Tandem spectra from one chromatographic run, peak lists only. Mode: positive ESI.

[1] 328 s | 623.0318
125.968; 4
269.924; 5
274.920; 4
287.936; 5
289.931; 7
290.916; 5
291.927; 5
331.944; 14
333.941; 6
351.951; 10
353.946; 5
373.957; 5
391.969; 4
393.964; 25
395.959; 5
413.969; 16
415.966; 15
455.982; 22
457.978; 7
475.989; 23
477.985; 38
478.978; 4
540.004; 100
541.006; 9
558.014; 34
623.031; 98

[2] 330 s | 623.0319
125.969; 4
247.919; 3
269.924; 5
274.920; 4
287.936; 5
289.932; 7
290.916; 5
291.927; 5
309.942; 3
311.936; 3
329.949; 5
331.944; 13
333.941; 6
349.956; 4
351.952; 10
352.936; 4
353.946; 5
373.955; 4
391.969; 4
393.964; 24
395.960; 4
411.975; 4
413.971; 15
415.966; 15
455.982; 22
457.978; 7
475.990; 22
477.985; 40
478.982; 4
540.004; 100
541.006; 10
558.015; 32
559.017; 3
623.031; 86

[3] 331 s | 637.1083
283.252; 4
621.150; 6
635.127; 3
637.108; 100

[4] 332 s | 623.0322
125.968; 4
269.923; 5
274.921; 4
287.936; 6
289.931; 7
290.916; 5
291.928; 4
311.936; 4
329.948; 5
331.944; 13
333.941; 4
349.956; 4
351.951; 9
352.936; 4
353.947; 5
373.957; 5
393.964; 25
395.959; 4
413.971; 17
415.967; 15
455.982; 21
457.979; 7
475.989; 24
477.986; 40
540.004; 100
541.006; 10
558.015; 32
623.032; 85

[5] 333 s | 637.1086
266.151; 4
333.072; 4
621.156; 6
635.334; 5
637.109; 100

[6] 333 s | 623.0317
125.969; 4
269.924; 4
287.936; 5
289.933; 8
290.915; 4
291.927; 5
311.937; 4
329.948; 5
331.944; 15
333.942; 6
351.951; 10
353.945; 6
373.957; 4
393.963; 24
395.959; 5
411.976; 4
413.972; 15
415.966; 14
455.983; 22
457.980; 7
475.990; 26
477.986; 40
478.981; 4
540.003; 100
541.007; 9
558.015; 33
623.032; 87

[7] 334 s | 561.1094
559.123; 3
561.110; 100

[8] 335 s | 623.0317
125.968; 5
245.923; 3
269.925; 5
274.921; 4
287.937; 6
289.932; 9
290.916; 5
291.927; 4
309.940; 4
311.937; 5
329.950; 5
331.944; 15
333.940; 5
349.957; 4
351.952; 10
352.937; 4
353.947; 6
373.958; 5
391.968; 3
393.964; 26
395.961; 5
413.971; 17
415.965; 14
455.983; 24
457.980; 7
475.990; 27
477.985; 42
478.983; 3
540.004; 100
541.007; 9
558.015; 36
559.017; 3
623.031; 80

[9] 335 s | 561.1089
112.005; 3
233.049; 3
246.843; 3
543.104; 3
559.135; 8
561.108; 100

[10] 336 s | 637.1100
105.045; 3
184.052; 3
311.280; 3
596.184; 3
619.103; 3
635.303; 10
637.108; 100

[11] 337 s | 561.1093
275.118; 2
559.127; 6
559.280; 3
561.108; 100

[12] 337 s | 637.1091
167.037; 3
600.327; 3
619.100; 4
621.152; 4
635.300; 4
637.109; 100

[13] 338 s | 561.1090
559.121; 6
559.285; 7
561.109; 100

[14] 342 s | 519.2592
251.032; 4
307.098; 11
363.164; 5
364.158; 4
519.257; 100

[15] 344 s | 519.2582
251.036; 3
307.098; 5
363.167; 10
519.258; 100

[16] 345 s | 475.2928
223.049; 7
225.027; 12
251.033; 100
252.038; 14
281.037; 5
284.995; 3
299.051; 14
307.098; 93
308.102; 18
355.061; 3
363.164; 65
364.166; 17
365.170; 4
419.227; 5

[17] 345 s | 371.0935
73.018; 17
74.019; 3
91.029; 7
149.023; 8
151.003; 3
167.037; 6
169.014; 5
225.026; 6
250.954; 4
266.986; 40
267.985; 14
268.966; 33
269.967; 12
270.960; 11
281.042; 10
283.022; 12
284.024; 6
284.997; 100
285.999; 17
286.994; 12
299.051; 42
300.053; 9
301.052; 6
303.008; 6
304.012; 6
324.317; 7
355.061; 4
368.415; 6
369.414; 4

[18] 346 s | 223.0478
73.018; 6
91.032; 3
151.005; 8
164.966; 2
169.015; 6
170.997; 2
189.005; 4
190.983; 71
191.983; 9
192.979; 5
194.979; 3
196.958; 6
197.957; 3
207.016; 61
208.018; 9
208.995; 100
209.994; 14
210.992; 11
214.971; 8

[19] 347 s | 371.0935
73.018; 25
74.020; 5
91.030; 9
147.040; 2
149.025; 9
151.004; 5
167.036; 11
169.016; 5
225.026; 5
226.029; 3
248.979; 2
250.955; 5
251.955; 3
265.009; 6
266.986; 39
267.986; 9
268.966; 35
269.965; 7
270.964; 6
281.038; 10
282.039; 3
283.017; 16
284.018; 4
284.998; 100
285.998; 26
286.997; 14
299.051; 43
300.050; 8
301.046; 12
303.009; 14
304.009; 3
324.319; 2
355.061; 8

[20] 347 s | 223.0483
73.018; 6
132.991; 4
136.986; 2
149.025; 2
151.003; 5
169.016; 12
178.947; 2
180.961; 2
189.005; 3
190.983; 62
191.984; 8
192.982; 5
194.979; 2
196.958; 6
207.015; 61
208.015; 5
208.995; 100
209.996; 14
210.992; 7
212.988; 2
214.970; 5

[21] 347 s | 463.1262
73.018; 4
149.024; 6
167.036; 7
207.016; 19
208.017; 5
208.999; 2
223.048; 54
224.049; 12
225.028; 97
226.028; 22
227.024; 11
265.008; 3
266.986; 7
281.039; 31
282.040; 9
283.021; 12
284.021; 4
284.999; 14
285.999; 4
286.997; 2
297.072; 5
299.051; 100
300.051; 33
301.049; 16
302.050; 3
355.062; 9
356.062; 3

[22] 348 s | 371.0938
73.018; 22
91.031; 8
132.991; 3
147.045; 2
149.023; 11
151.005; 6
167.035; 11
168.039; 3
169.015; 5
170.014; 2
225.026; 3
265.009; 6
266.985; 42
267.985; 9
268.966; 42
269.966; 9
270.963; 5
278.961; 3
281.038; 16
283.019; 17
284.018; 4
284.998; 100
285.998; 21
286.996; 14
299.050; 36
300.051; 11
301.048; 6
303.010; 9
304.007; 3
305.010; 2
355.063; 7
368.425; 3

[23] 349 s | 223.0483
73.017; 6
132.990; 4
151.004; 7
169.015; 12
170.997; 2
178.946; 3
180.962; 3
189.004; 3
190.983; 56
191.984; 8
192.978; 5
196.958; 7
198.974; 5
207.016; 59
208.015; 4
208.995; 100
209.996; 12
210.993; 8
214.971; 4
215.968; 2

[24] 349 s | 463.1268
73.018; 4
149.024; 7
167.036; 7
207.016; 19
208.017; 5
208.996; 3
223.048; 52
224.049; 13
225.028; 96
226.028; 23
227.023; 11
265.007; 3
266.986; 7
267.988; 2
281.039; 29
282.040; 9
283.020; 11
284.021; 3
284.998; 14
285.999; 5
286.996; 2
297.071; 4
299.051; 100
300.051; 32
301.049; 15
302.050; 3
303.010; 2
355.061; 8
356.062; 3

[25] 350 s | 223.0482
151.004; 12
169.016; 28
182.941; 9
190.982; 71
192.980; 9
196.960; 8
207.017; 60
208.015; 10
208.995; 100
210.000; 18
210.988; 7
214.972; 10

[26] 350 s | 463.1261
73.018; 5
149.023; 6
167.036; 9
207.016; 14
208.016; 4
223.048; 50
224.049; 11
225.028; 100
226.028; 22
227.023; 13
265.004; 2
266.988; 4
281.039; 28
282.040; 8
283.021; 10
284.022; 2
284.998; 15
285.999; 4
297.074; 2
299.051; 99
300.050; 35
301.048; 15
302.049; 5
303.012; 4
355.061; 8
356.063; 4

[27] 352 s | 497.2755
441.214; 51
442.215; 18
497.279; 100

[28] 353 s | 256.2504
69.041; 4
88.050; 12
102.068; 11
116.082; 6
144.118; 4
256.251; 100

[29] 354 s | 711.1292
86.069; 2
231.067; 2
519.258; 2
523.463; 2
524.477; 3
709.346; 2
711.127; 100

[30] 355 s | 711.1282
121.005; 2
381.190; 1
523.473; 3
693.114; 2
711.128; 100

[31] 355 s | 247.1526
98.031; 5
107.036; 10
120.056; 19
124.064; 100
148.067; 28
154.053; 26
165.092; 7

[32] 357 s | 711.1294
194.986; 3
231.066; 3
381.290; 2
523.466; 13
524.473; 3
709.350; 2
711.128; 100

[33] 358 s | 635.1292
223.048; 1
225.025; 1
300.055; 2
304.249; 4
305.247; 2
353.260; 13
354.257; 2
356.063; 2
357.061; 3
633.180; 2
633.458; 6
635.130; 100

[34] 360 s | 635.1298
195.122; 1
299.056; 1
301.046; 1
304.248; 1
353.257; 2
354.261; 1
357.059; 2
617.113; 1
618.114; 1
633.159; 3
633.455; 7
635.129; 100

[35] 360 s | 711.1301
194.987; 2
523.469; 5
693.115; 2
694.119; 2
709.151; 2
711.128; 100

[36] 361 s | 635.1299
73.019; 1
223.047; 1
355.064; 1
356.067; 1
357.061; 2
550.609; 1
633.154; 2
633.454; 11
635.128; 100

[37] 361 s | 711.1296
194.987; 4
231.066; 2
299.049; 2
523.469; 4
524.477; 2
693.110; 2
711.128; 100

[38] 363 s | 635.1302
223.047; 4
617.120; 4
618.127; 5
633.155; 6
633.452; 15
635.128; 100

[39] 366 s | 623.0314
125.968; 5
245.925; 4
269.923; 4
287.938; 5
289.931; 8
290.915; 5
291.926; 5
311.938; 5
329.948; 4
331.944; 15
333.940; 4
349.957; 4
351.952; 9
352.935; 4
353.947; 6
371.960; 4
373.956; 5
393.963; 24
395.960; 6
413.971; 16
415.967; 15
455.983; 22
457.979; 7
475.989; 23
477.985; 39
478.986; 4
540.004; 100
541.007; 8
558.014; 35
623.031; 88

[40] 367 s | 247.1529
98.033; 4
103.028; 4
107.036; 10
120.057; 10
124.063; 100
148.065; 29
154.055; 8
165.093; 11

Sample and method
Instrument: impact HD
Run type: pooled QC
Data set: Human Skin Microbiome Isolates
